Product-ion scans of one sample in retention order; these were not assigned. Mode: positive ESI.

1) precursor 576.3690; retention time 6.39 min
peak_mz	rel. int.
109.1003	0.091
291.1032	0.112
318.2417	0.234
323.1261	1.000
531.2245	0.050
541.3759	0.102

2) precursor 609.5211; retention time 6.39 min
peak_mz	rel. int.
81.0715	0.106
95.0844	0.115
149.1300	0.145
163.1496	0.227
222.1901	0.177
245.1871	0.093
261.2260	1.000
278.2429	0.469
279.2559	0.371
294.2432	0.508
314.2672	0.656
316.2262	0.316
355.0636	0.530
355.0950	0.167

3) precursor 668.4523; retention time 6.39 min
peak_mz	rel. int.
121.1012	0.086
147.1196	0.047
161.0664	0.198
187.1465	0.053
196.1651	0.109
233.2266	0.178
243.2083	0.425
261.2263	0.441
278.2500	1.000
301.1545	0.135
336.2393	0.214
632.3868	0.392

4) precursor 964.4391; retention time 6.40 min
peak_mz	rel. int.
69.0343	0.045
155.0701	0.183
241.1057	0.140
327.1439	0.124
413.1784	0.079
431.1907	0.045
431.2098	0.025
585.2528	0.041
603.2702	0.071
671.3109	0.031
689.3017	0.038
843.3602	0.021
947.3815	0.030
964.4341	1.000

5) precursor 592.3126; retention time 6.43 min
peak_mz	rel. int.
83.0877	0.256
85.0649	0.483
145.0651	0.338
149.1352	0.343
163.0745	0.717
173.0876	0.277
179.0728	0.376
217.1042	0.465
244.2138	0.329
262.2255	0.568
278.2436	0.703
317.1454	1.000
357.1434	0.531
575.3509	0.505

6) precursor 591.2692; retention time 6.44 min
peak_mz	rel. int.
55.0558	0.093
83.0509	0.330
101.0614	0.202
131.0874	0.172
201.1299	0.142
217.0994	0.295
243.2071	0.487
261.2217	0.365
278.2480	1.000
327.1475	0.227
489.1923	0.222
556.3733	0.414
574.2866	0.631
574.3465	0.420

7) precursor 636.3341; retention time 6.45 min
peak_mz	rel. int.
229.0876	0.050
278.2378	0.097
291.1040	0.043
330.1176	0.075
351.1257	0.101
368.1157	0.096
380.2079	0.049
383.1489	1.000
485.2123	0.528
529.2783	0.038
596.3610	0.061
624.3818	0.145
624.4022	0.062
636.3395	0.084

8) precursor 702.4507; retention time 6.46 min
peak_mz	rel. int.
294.1777	0.377
316.2263	0.297
330.1794	0.128
385.3188	0.173
390.2218	0.208
401.3551	0.176
407.2656	0.462
520.3671	0.281
649.3786	0.314
666.6061	0.318
667.3999	0.273
667.4205	1.000
685.3619	0.138
685.4211	0.138

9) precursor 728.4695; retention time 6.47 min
peak_mz	rel. int.
83.0511	0.031
86.0931	0.094
242.1474	0.157
278.2438	0.225
326.2426	0.061
728.4605	1.000

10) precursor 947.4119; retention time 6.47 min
peak_mz	rel. int.
155.0715	0.805
241.1064	0.481
327.1397	0.160
327.1515	0.427
345.1473	0.436
413.1626	0.180
413.1759	0.300
431.1764	0.123
431.1896	0.184
499.2024	0.330
517.2213	0.235
517.2504	0.302
689.2824	0.233
947.4254	1.000

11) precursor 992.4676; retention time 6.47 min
peak_mz	rel. int.
69.0340	0.012
155.0696	0.029
155.0781	0.005
241.1040	0.014
603.4027	0.011
775.3266	0.018
969.3652	0.163
969.4142	0.075
992.4645	1.000

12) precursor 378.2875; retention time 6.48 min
peak_mz	rel. int.
73.0303	0.138
93.0651	0.104
95.0864	0.053
97.0989	0.106
109.0970	0.169
123.1152	0.180
199.1486	0.229
205.1888	0.232
256.2558	0.086
269.2126	0.708
325.2341	0.389
332.1840	0.197
343.2385	1.000

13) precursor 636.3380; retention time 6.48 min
peak_mz	rel. int.
83.0490	0.058
155.0671	0.047
261.2155	0.143
277.0409	0.084
278.2462	0.074
291.0971	0.086
341.2369	0.093
351.1231	0.119
368.1252	0.097
383.1501	1.000
409.1342	0.128
485.2116	0.738
611.2482	0.125
618.3979	0.031

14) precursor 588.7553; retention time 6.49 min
peak_mz	rel. int.
55.0555	0.104
83.0494	1.000
97.0268	0.059
101.0609	0.162
109.0278	0.088
209.0810	0.136
227.0921	0.798
245.1014	0.600
294.2366	0.066
309.1286	0.122
327.1402	0.535
328.1431	0.083
453.1638	0.067
489.1885	0.093

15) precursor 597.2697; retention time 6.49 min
peak_mz	rel. int.
55.0568	0.093
83.0499	1.000
101.0598	0.195
127.0394	0.084
209.0808	0.194
227.0909	0.869
245.1015	0.549
309.1307	0.111
327.1434	0.743
453.1748	0.104
471.1819	0.098
489.1924	0.286
507.2138	0.103
571.2322	0.073

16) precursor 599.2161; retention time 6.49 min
peak_mz	rel. int.
83.0494	0.507
97.0282	0.110
194.9934	0.089
227.0900	0.214
235.0286	0.089
281.0665	0.139
327.1413	0.209
336.0930	0.150
399.1112	0.268
425.1093	0.358
499.1588	0.341
499.6672	0.161
529.1887	0.118
599.2136	1.000

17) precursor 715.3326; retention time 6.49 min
peak_mz	rel. int.
69.0349	0.486
101.0556	0.051
139.0028	0.181
155.0679	0.569
173.0800	0.067
241.1048	0.238
336.0987	0.281
599.7130	1.000
611.2290	0.757
680.4103	0.533

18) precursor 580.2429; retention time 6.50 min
peak_mz	rel. int.
55.0565	0.107
83.0498	1.000
97.0316	0.077
101.0601	0.187
109.0280	0.063
127.0386	0.176
209.0802	0.052
227.0908	0.818
245.1020	0.488
309.1274	0.116
327.1459	0.413
471.1805	0.170
471.2016	0.092
489.1908	0.133

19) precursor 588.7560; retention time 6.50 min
peak_mz	rel. int.
55.0564	0.102
83.0496	1.000
101.0605	0.238
109.0274	0.102
127.0391	0.099
209.0786	0.258
227.0915	0.860
228.0903	0.095
245.1022	0.545
309.1349	0.135
327.1435	0.529
471.1879	0.167
489.1895	0.093
489.2114	0.155

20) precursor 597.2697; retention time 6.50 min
peak_mz	rel. int.
55.0565	0.097
83.0504	1.000
97.0295	0.077
101.0600	0.167
127.0394	0.108
209.0807	0.240
227.0920	0.836
245.1024	0.566
309.1339	0.139
327.1438	0.772
328.1466	0.085
453.1783	0.095
471.1854	0.151
489.1972	0.354

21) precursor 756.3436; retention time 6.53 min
peak_mz	rel. int.
83.0488	0.264
243.1016	0.212
247.0940	0.160
323.0790	0.184
399.1165	0.238
409.1391	0.275
455.1990	0.218
599.2017	0.958
599.2243	0.833
599.7188	1.000
600.7113	0.250
611.2116	0.252
739.4179	0.185
756.3516	0.374

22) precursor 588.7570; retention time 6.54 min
peak_mz	rel. int.
83.0496	1.000
85.0289	0.084
101.0591	0.210
127.0349	0.128
209.0815	0.147
227.0908	0.824
245.1035	0.621
294.2437	0.194
295.2542	0.078
309.1393	0.179
327.1452	0.622
435.1709	0.095
453.1772	0.145
471.1898	0.197

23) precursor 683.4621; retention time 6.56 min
peak_mz	rel. int.
181.0814	0.392
261.2213	0.157
277.2198	0.202
278.2425	0.041
294.2415	1.000
296.2529	0.209
311.1673	0.043
355.0527	0.137
390.2125	0.240
390.2208	0.144
390.2990	0.048
683.4722	0.127

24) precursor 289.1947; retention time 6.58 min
peak_mz	rel. int.
57.0728	0.365
72.0442	0.284
72.0482	0.126
100.0745	1.000
143.0807	0.089
156.1375	0.880

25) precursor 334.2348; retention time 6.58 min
peak_mz	rel. int.
82.0750	0.039
105.0662	0.033
207.0257	0.031
208.0329	0.031
209.0316	0.239
224.0712	0.048
225.0618	0.256
283.0434	0.054
283.0625	0.054
288.1924	0.018
334.2398	1.000

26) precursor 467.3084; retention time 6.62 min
peak_mz	rel. int.
79.0579	0.323
109.1061	0.190
189.1632	1.000
432.3416	0.756

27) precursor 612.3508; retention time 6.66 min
peak_mz	rel. int.
133.0681	0.368
163.0755	0.814
221.1240	0.415
223.1311	0.890
280.2655	0.500
316.2242	0.496
343.1523	0.886
356.0673	0.602
357.0582	0.452
525.2695	0.594
525.2890	0.365
571.2778	1.000
571.3058	0.905
612.3524	0.395

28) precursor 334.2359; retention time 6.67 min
peak_mz	rel. int.
91.0533	0.079
97.0662	0.027
98.9673	0.109
156.8867	0.172
209.0241	0.079
334.2317	1.000

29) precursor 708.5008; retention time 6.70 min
peak_mz	rel. int.
241.1949	0.067
318.2342	0.052
336.2484	0.133
340.2618	0.107
382.3037	0.028
453.3302	0.123
507.3837	0.065
609.4232	0.071
663.5134	0.075
708.4993	1.000

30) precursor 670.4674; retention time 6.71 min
peak_mz	rel. int.
95.0885	0.045
135.0801	0.054
245.2255	0.216
263.2397	0.374
280.2618	1.000
381.2727	0.180
653.4390	0.177

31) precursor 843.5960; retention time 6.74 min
peak_mz	rel. int.
445.2846	0.142
513.3400	0.054
530.3582	0.037
530.3924	0.091
552.3389	0.043
558.3663	1.000
580.3409	0.140
580.3670	0.073

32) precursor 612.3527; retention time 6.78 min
peak_mz	rel. int.
107.0485	0.612
121.0632	0.479
133.0619	1.000
145.0664	0.429
147.0795	0.576
163.0704	0.707
223.1320	0.798
279.2303	0.396
280.2635	0.991
281.2740	0.697
316.2210	0.844
317.2246	0.845
318.2379	0.632
320.2490	0.566

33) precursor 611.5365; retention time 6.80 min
peak_mz	rel. int.
81.0724	0.050
137.1024	0.042
161.1345	0.041
223.1771	0.090
263.2367	0.169
263.2536	0.052
266.9964	0.052
280.2622	1.000
281.2646	0.209
296.2612	0.138
316.2255	0.438
316.2802	0.114
318.2203	0.043
318.2428	0.411

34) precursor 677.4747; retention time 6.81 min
peak_mz	rel. int.
319.2387	0.170
320.2542	1.000
334.2041	0.390
380.2079	0.571
380.2624	0.031
380.2885	0.062
382.2401	0.186
606.3737	0.039
631.4684	0.119
677.4658	0.474

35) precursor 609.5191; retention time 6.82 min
peak_mz	rel. int.
81.0717	0.080
95.0853	0.075
99.0824	0.039
135.1251	0.072
147.1178	0.042
263.2299	0.056
278.2367	0.103
279.2303	0.642
280.2585	0.278
281.2711	0.058
296.2578	1.000
297.2626	0.159
314.3178	0.055
355.0601	0.044

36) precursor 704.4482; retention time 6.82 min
peak_mz	rel. int.
263.2348	0.056
316.2248	0.122
318.2385	1.000
407.2573	0.069
409.2723	0.070
425.1889	0.284

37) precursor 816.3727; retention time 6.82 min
peak_mz	rel. int.
91.0564	0.028
121.0668	0.037
133.0678	0.044
163.0761	0.108
219.0994	0.025
283.1333	0.014
291.0607	0.058
309.0787	0.312
321.1469	0.015
325.1523	0.077
399.1235	0.085
465.3062	0.018
563.1655	0.121
816.3623	1.000

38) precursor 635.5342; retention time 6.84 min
peak_mz	rel. int.
109.0999	0.065
245.2245	0.195
263.2343	0.187
280.2664	0.695
296.2584	0.092
298.2605	0.184
303.2292	0.209
320.2569	0.151
320.2762	0.048
321.2456	0.581
337.2477	0.098
338.2304	0.163
338.2680	1.000
617.5052	0.044

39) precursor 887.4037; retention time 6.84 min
peak_mz	rel. int.
69.0352	0.750
155.0702	1.000
173.0775	0.264
247.1413	0.379
296.2597	0.276
346.2206	0.934
431.1987	0.417
465.2555	0.260
573.3839	0.577
592.3542	0.391
592.4325	0.293
648.2334	0.307
838.4998	0.349
869.4949	0.829

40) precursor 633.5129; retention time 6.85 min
peak_mz	rel. int.
173.1276	0.054
256.2655	0.113
262.1778	0.127
279.2397	0.045
296.2605	0.359
318.2341	0.077
319.2471	0.058
320.2572	1.000
321.2595	0.248
335.1348	0.079
336.1286	0.114
336.2393	0.917
587.3507	0.039
615.4698	0.209

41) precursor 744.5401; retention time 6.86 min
peak_mz	rel. int.
147.0809	0.090
245.2296	0.142
263.2388	0.160
280.2653	1.000
296.2516	0.071
298.2740	0.099
320.2567	0.398
379.2608	0.096
433.3387	0.103
447.1262	0.070
447.2785	0.122
449.1445	0.070
595.3978	0.090
691.3589	0.087

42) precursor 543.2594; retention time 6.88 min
peak_mz	rel. int.
133.0633	0.122
151.0361	0.172
151.0462	0.096
161.0578	0.293
172.0494	0.127
179.0689	0.408
195.0652	0.100
215.0715	0.294
279.1211	1.000
307.0949	0.196
339.1228	0.369
409.1641	0.239
525.3011	0.136
543.2670	0.305

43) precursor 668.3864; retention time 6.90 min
peak_mz	rel. int.
109.1028	0.043
175.1471	0.057
217.1972	0.081
235.2024	0.192
243.2117	0.104
278.2467	0.078
279.2307	0.349
296.2565	1.000
309.2434	0.155
318.2401	0.185
327.2480	0.167
371.1844	0.053
471.2905	0.077
632.4940	0.079

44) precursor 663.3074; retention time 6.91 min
peak_mz	rel. int.
69.0344	0.459
155.0705	0.546
205.0712	0.241
241.1083	0.209
318.2394	0.361
345.1516	0.313
349.2494	0.473
350.2618	0.252
366.2714	0.129
366.2966	1.000
368.3043	0.129
368.3219	0.194
535.2416	0.312
663.3041	0.347

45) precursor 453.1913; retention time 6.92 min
peak_mz	rel. int.
133.0979	0.059
173.0979	0.067
191.1140	0.071
203.1031	0.146
217.0889	0.226
219.1012	0.085
245.0733	0.100
301.2123	0.066
381.1353	0.299
393.1280	0.177
397.1324	0.203
418.1717	0.183
435.1858	0.533
453.1868	1.000

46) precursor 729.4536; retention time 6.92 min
peak_mz	rel. int.
135.1171	0.035
277.1187	0.124
279.2352	0.149
296.2643	0.196
318.2318	0.035
432.1786	0.062
433.1966	0.082
434.3174	0.041
458.2577	0.085
564.3815	0.035
588.4011	0.096
616.3867	0.111
711.3687	0.079
729.4492	1.000

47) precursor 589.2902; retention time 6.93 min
peak_mz	rel. int.
120.0437	0.430
187.1478	0.232
189.1637	0.433
261.2259	0.212
269.1942	0.172
277.2173	0.350
279.2370	0.307
294.2444	0.338
296.2552	0.630
297.1783	0.204
315.1945	0.676
319.2518	0.657
452.2442	1.000
452.2584	0.251

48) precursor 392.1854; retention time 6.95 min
peak_mz	rel. int.
80.0516	0.986
87.0455	0.648
105.0718	0.252
107.0466	0.212
122.0692	0.272
133.0663	0.685
134.0675	0.332
135.0802	0.333
147.0709	0.348
148.0901	0.199
149.0237	1.000
150.0229	0.251
163.0766	0.628
207.0643	0.236

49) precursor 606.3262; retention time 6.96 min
peak_mz	rel. int.
161.0580	0.282
177.0526	0.264
181.0782	0.158
191.0690	0.356
193.0860	0.405
209.0773	0.844
223.0954	0.435
223.1070	0.175
293.1353	1.000
293.2236	0.160
296.2540	0.282
321.1102	0.336
423.1718	0.289
455.2029	0.500

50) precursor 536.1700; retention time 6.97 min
peak_mz	rel. int.
71.0492	0.037
73.0465	0.140
107.0492	0.090
147.0607	0.211
221.0853	0.130
281.0478	1.000
320.2577	0.234
341.0146	0.161
415.0318	0.155
483.3406	0.383
519.1489	0.198

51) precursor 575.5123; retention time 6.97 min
peak_mz	rel. int.
57.0734	0.119
127.1093	0.377
135.1162	0.156
149.0219	0.394
150.0273	0.192
205.0774	0.144
263.2396	0.164
279.1611	0.579
279.2316	0.636
280.1718	0.394
280.2651	0.300
296.2593	1.000
297.2634	0.619
308.1984	0.177

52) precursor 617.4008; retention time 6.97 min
peak_mz	rel. int.
167.0379	0.032
307.1895	0.079
318.2429	0.110
319.2426	0.129
320.2563	1.000

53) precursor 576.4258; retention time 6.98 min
peak_mz	rel. int.
57.0716	0.035
149.0230	0.266
150.0245	0.035
205.0849	0.148
245.2238	0.110
263.2353	0.287
279.1600	0.224
279.2260	0.089
280.1630	0.033
280.2622	1.000
296.2596	0.030
297.2603	0.033
298.2617	0.067
318.2337	0.095

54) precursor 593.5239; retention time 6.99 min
peak_mz	rel. int.
127.1116	0.085
169.1214	0.042
261.2199	0.044
263.2381	0.038
279.2313	0.397
280.2636	0.142
296.2579	1.000
297.2637	0.042

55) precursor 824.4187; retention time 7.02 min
peak_mz	rel. int.
137.0582	0.143
161.0610	0.149
253.0852	0.456
280.2639	0.413
285.1120	1.000
291.1032	0.305
323.1277	0.526
425.1954	0.442
483.1784	0.862
501.1799	0.132
527.2914	0.108
585.2457	0.994
687.3264	0.795
824.4260	0.128

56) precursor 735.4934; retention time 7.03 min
peak_mz	rel. int.
71.0869	0.058
191.1067	0.047
279.2328	0.458
296.2585	1.000
297.2576	0.079
318.2505	0.041
423.2020	0.141

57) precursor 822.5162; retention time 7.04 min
peak_mz	rel. int.
137.0575	0.156
199.0838	0.042
279.2338	0.221
291.0911	0.076
291.1030	0.125
296.2567	0.519
323.1278	0.752
323.1400	0.146
425.1941	1.000

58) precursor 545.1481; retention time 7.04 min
peak_mz	rel. int.
137.0601	0.309
161.0585	0.244
162.0640	0.121
232.0845	0.134
249.0875	0.139
260.0829	0.232
263.1010	0.130
291.1022	0.566
292.1065	1.000
323.1284	0.593
324.1335	0.748
426.2018	0.252
517.1612	0.128
545.1481	0.911

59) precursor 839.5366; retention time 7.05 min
peak_mz	rel. int.
95.0824	0.032
149.0249	0.112
279.2325	0.181
296.2558	1.000
323.1258	0.078
423.2078	0.067
839.5312	0.125

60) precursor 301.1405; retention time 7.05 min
peak_mz	rel. int.
45.0357	0.057
77.0394	0.050
105.0700	0.107
110.1025	0.060
117.0707	0.082
119.0828	0.041
127.0080	0.086
147.1154	0.092
195.1338	0.106
255.1504	0.121
283.2911	0.128
301.1376	1.000

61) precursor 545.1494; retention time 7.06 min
peak_mz	rel. int.
137.0587	0.353
161.0584	0.303
232.0844	0.194
263.1080	0.127
291.0989	0.649
292.1055	1.000
323.1306	0.350
324.1292	0.569
426.1944	0.303
489.1529	0.443
500.1621	0.131
517.1461	0.166
528.1422	0.168
545.1519	0.760

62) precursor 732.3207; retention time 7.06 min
peak_mz	rel. int.
69.0357	0.359
155.0723	1.000
241.0956	0.145
241.1115	0.145
259.1170	0.200
327.1526	0.337
345.1449	0.173
431.2041	0.194
437.3397	0.260
585.2599	0.301

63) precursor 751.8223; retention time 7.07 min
peak_mz	rel. int.
69.0352	0.750
155.0690	0.672
241.1050	0.117
297.0752	0.174
315.0800	0.179
367.1396	0.508
453.1604	0.161
469.1168	0.164
487.1513	0.501
539.2177	0.791
555.1688	0.178
625.2443	0.252
700.2791	0.267
751.8206	1.000

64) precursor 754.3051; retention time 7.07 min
peak_mz	rel. int.
89.0636	0.071
121.1004	0.062
133.0873	0.022
233.1857	0.086
281.1006	0.188
289.0861	0.064
318.2406	0.033
471.1949	0.162
539.2005	0.239
736.2893	0.051
754.3140	1.000

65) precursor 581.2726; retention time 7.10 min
peak_mz	rel. int.
105.0706	0.069
133.0672	0.105
161.0589	0.292
163.0742	0.221
193.0850	1.000
284.2626	0.073
291.0954	0.058
317.1369	0.051
318.2227	0.086
323.1285	0.086
364.2171	0.083
382.2226	0.085
457.2361	0.077
581.2660	0.864

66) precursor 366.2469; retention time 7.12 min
peak_mz	rel. int.
80.0484	0.084
101.0573	0.032
105.0670	0.064
133.0622	0.072
244.8257	0.049
300.2025	0.163
300.2239	0.272
302.2286	1.000
302.2475	0.164
320.2237	0.250
320.2449	0.225
348.2262	0.757
348.2472	0.435
348.2851	0.059

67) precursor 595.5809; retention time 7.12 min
peak_mz	rel. int.
109.1021	0.031
245.2260	0.186
263.2360	0.271
280.2622	1.000
296.2569	0.034
297.2622	0.060
298.2670	0.042

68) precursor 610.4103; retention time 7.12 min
peak_mz	rel. int.
109.1016	0.052
141.1266	0.070
243.2151	0.072
245.2244	0.154
263.2428	0.080
267.0016	0.065
278.2485	0.096
279.2316	0.276
280.2640	0.589
281.0528	0.053
296.2571	1.000
297.2657	0.172
298.2628	0.065
355.0642	0.099

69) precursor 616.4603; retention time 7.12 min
peak_mz	rel. int.
318.2398	0.951
319.2431	1.000
319.3112	0.032
320.2313	0.030
320.2553	0.136
321.2552	0.098
616.4572	0.109

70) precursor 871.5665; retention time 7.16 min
peak_mz	rel. int.
193.0854	0.079
279.2316	0.118
296.2584	1.000
323.1307	0.069
425.1977	0.104
457.2234	0.085
576.3232	0.051

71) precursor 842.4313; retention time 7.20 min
peak_mz	rel. int.
161.0608	0.707
179.0686	0.928
317.1329	0.424
323.1247	0.549
339.1260	0.375
423.1777	0.419
425.1985	0.490
441.1902	0.426
451.1602	0.433
483.1723	0.374
527.2623	0.625
603.2655	0.501
687.2920	0.757
785.3741	1.000

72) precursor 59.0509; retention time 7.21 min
peak_mz	rel. int.
42.0144	0.198
43.0202	1.000
44.0305	0.032
53.0025	0.050

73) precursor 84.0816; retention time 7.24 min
peak_mz	rel. int.
41.0268	0.044
41.0408	0.199
42.0362	1.000
43.0566	0.133
57.9350	0.057

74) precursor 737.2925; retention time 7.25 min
peak_mz	rel. int.
221.1177	0.078
285.0756	0.074
313.0771	0.186
339.0898	0.097
339.1212	0.144
365.0977	0.150
439.2149	0.092
440.2138	0.073
471.1648	0.076
625.1803	0.087
625.2103	0.066
663.2202	0.090
681.2321	1.000
737.2827	0.249

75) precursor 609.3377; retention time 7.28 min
peak_mz	rel. int.
169.1245	0.011
177.1254	0.017
207.0973	0.010
233.2151	0.010
262.2234	0.007
279.2346	0.029
280.2357	0.009
280.2463	0.005
280.2687	0.013
296.2588	0.142
297.2615	0.110
330.3424	0.007
607.4082	0.009
609.3384	1.000

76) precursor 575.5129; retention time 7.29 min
peak_mz	rel. int.
67.0533	0.071
93.0699	0.126
109.1029	0.046
123.1169	0.048
131.0834	0.200
233.2279	1.000
279.2254	0.583
280.2629	0.219
296.2202	0.075
296.2567	0.225
504.4138	0.196

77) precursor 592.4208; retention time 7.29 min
peak_mz	rel. int.
123.1163	0.049
127.1087	0.052
135.1173	0.078
156.0996	0.047
161.1317	0.045
169.1225	0.065
170.1252	0.044
233.2206	0.115
243.2162	0.046
279.2331	0.345
280.2398	0.193
280.2622	0.130
296.2577	1.000
297.2608	0.957

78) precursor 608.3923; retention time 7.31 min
peak_mz	rel. int.
233.2243	0.087
243.2119	0.062
261.2193	0.105
279.2311	0.186
287.1990	0.048
296.2580	1.000
297.2601	0.064
311.1246	0.067
313.2349	0.043
423.3287	0.071
433.3108	0.125
451.3196	0.109
469.3283	0.097
608.3931	0.140

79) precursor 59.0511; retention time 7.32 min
peak_mz	rel. int.
41.0402	0.121
43.0197	1.000
53.0041	0.036
59.0481	0.034

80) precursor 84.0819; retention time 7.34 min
peak_mz	rel. int.
41.0421	0.300
42.0367	1.000
43.0553	0.153
43.0649	0.036
53.0055	0.050
57.9359	0.049
68.0471	0.030

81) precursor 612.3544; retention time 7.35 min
peak_mz	rel. int.
133.0638	0.194
163.0769	0.120
181.0858	0.101
223.1377	0.140
245.2260	0.088
263.2331	0.091
280.2645	0.250
281.2547	0.094
298.2735	0.306
313.2388	0.099
314.2470	0.100
318.2407	1.000
325.1414	0.101
612.3508	0.232

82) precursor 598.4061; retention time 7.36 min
peak_mz	rel. int.
282.2661	0.113
286.3157	0.085
299.2841	0.145
320.2551	1.000
552.2628	0.079
557.3146	0.040
598.4121	0.041

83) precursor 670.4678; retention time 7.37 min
peak_mz	rel. int.
121.1045	0.114
149.1364	0.076
184.1667	0.056
198.1913	0.174
214.1711	0.228
263.2448	0.101
280.2633	0.746
281.2355	0.052
298.2719	1.000
329.2781	0.226

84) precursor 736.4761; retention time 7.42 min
peak_mz	rel. int.
163.1482	0.096
184.1695	0.088
200.1673	0.092
205.1206	0.108
219.0619	0.128
233.0866	0.214
245.2258	0.144
263.2427	0.210
280.2651	0.665
298.2744	1.000
383.1472	0.526
439.2066	0.574
439.2404	0.237
736.4791	0.117

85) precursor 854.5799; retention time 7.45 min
peak_mz	rel. int.
87.0437	0.161
89.0616	0.272
133.0863	0.344
165.0927	0.118
177.1118	0.261
247.2073	0.199
273.2309	0.114
291.2306	0.236
293.1418	0.158
441.2755	0.218
557.2429	0.544
819.5016	0.330
837.5598	1.000
837.5852	0.067

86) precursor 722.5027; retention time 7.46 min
peak_mz	rel. int.
89.0614	0.079
133.0874	0.090
175.1054	0.032
177.1185	0.032
265.1652	0.039
273.2226	0.040
291.2362	0.062
298.2684	0.062
367.1317	0.046
439.2176	0.050
705.2681	0.128
705.4637	0.192
706.4658	0.032
722.4969	1.000

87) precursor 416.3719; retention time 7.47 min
peak_mz	rel. int.
69.0712	0.053
133.0917	0.099
134.1055	0.099
135.1240	0.075
254.1989	0.051
324.3200	0.539
368.3628	0.123
416.3719	1.000

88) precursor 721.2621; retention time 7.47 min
peak_mz	rel. int.
299.2542	0.055
311.0572	0.071
367.1136	0.222
379.1169	0.164
395.1772	0.183
396.1740	0.080
425.2069	0.215
513.1510	0.054
609.1359	0.059
647.1820	0.316
647.2106	0.061
665.2018	1.000
665.2533	0.124
667.5930	0.062

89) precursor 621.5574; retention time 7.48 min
peak_mz	rel. int.
81.0687	0.051
109.1025	0.134
121.1002	0.047
123.1156	0.047
177.1715	0.057
233.2197	0.044
233.2306	0.174
261.2191	0.104
280.2697	0.143
296.2585	1.000
307.2584	0.487
308.2859	0.063
308.3000	0.175
324.2863	0.817

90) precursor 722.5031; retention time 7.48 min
peak_mz	rel. int.
89.0619	0.085
133.0845	0.079
177.1160	0.036
247.2136	0.043
265.1576	0.036
291.2315	0.056
425.2143	0.102
425.2309	0.085
579.3492	0.053
648.1600	0.042
666.1969	0.071
666.2388	0.042
705.4766	0.304
722.4981	1.000

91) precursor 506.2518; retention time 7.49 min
peak_mz	rel. int.
69.0364	0.046
83.0526	0.055
103.0561	0.107
105.0701	1.000
119.0494	0.109
121.0648	0.044
133.1001	0.035
249.1139	0.188
453.3495	0.128
489.2056	0.066
489.2231	0.396
489.2377	0.066

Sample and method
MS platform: TripleTOF 5600
Method: positive mode, TripleTOF 5600
Run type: pooled QC
Dataset: Nitrogen deposition soil samples
Repository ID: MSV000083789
